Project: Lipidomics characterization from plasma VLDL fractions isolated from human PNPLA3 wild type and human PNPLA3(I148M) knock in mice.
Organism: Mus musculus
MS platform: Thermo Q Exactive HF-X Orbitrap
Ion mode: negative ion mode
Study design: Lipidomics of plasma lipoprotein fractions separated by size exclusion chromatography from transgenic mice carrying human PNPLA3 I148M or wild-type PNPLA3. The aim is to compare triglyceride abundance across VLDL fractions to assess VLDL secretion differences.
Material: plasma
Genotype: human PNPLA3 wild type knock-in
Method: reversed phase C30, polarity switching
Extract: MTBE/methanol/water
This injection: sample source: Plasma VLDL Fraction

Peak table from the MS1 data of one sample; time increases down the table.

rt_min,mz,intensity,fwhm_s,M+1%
23.51,230.0414,9.7e4,88,-
23.51,606.8489,8.8e4,6,-
23.51,331.1128,8.5e4,9,-
23.51,653.6089,8.2e4,13,-
23.51,470.9735,7.3e4,6,-
23.52,593.5887,9.2e4,8,-
23.52,362.8759,8.5e4,13,-
23.52,204.9699,8.1e4,18,-
23.52,460.8921,7.0e4,7,-
23.54,243.1173,1.0e5,14,-
23.55,224.9276,1.8e5,20,-
23.55,838.9487,1.3e5,45,-
23.55,248.8286,1.2e5,62,-
23.55,570.8900,1.0e5,18,-
23.55,231.0486,8.2e4,22,-
23.55,458.3928,7.0e4,14,-
23.57,466.9448,1.1e5,18,-
23.57,529.4722,9.9e4,29,-
23.57,250.1601,9.3e4,12,-
23.58,200.9190,9.4e4,31,-
23.58,286.1160,9.2e4,15,-
23.58,710.6507,8.1e4,5,-
23.60,247.7946,1.0e5,44,-
23.60,506.8719,8.9e4,10,-
23.60,756.9461,8.7e4,7,-
23.60,401.9258,7.1e4,5,-
23.60,208.0725,6.4e4,10,-
23.61,224.9244,1.8e5,31,-
23.61,273.1207,1.2e5,42,-
23.61,371.1686,8.8e4,20,-
23.61,567.5370,8.4e4,6,-
23.61,237.0878,8.3e4,4,-
23.61,508.8943,8.3e4,12,-
23.61,705.7138,7.6e4,5,-
23.61,341.1584,7.2e4,11,-
23.61,681.6409,6.8e4,10,-
23.62,250.9644,1.3e5,32,-
23.62,250.9807,1.2e5,69,-
23.62,588.8358,9.1e4,14,-
23.62,485.1619,8.9e4,8,-
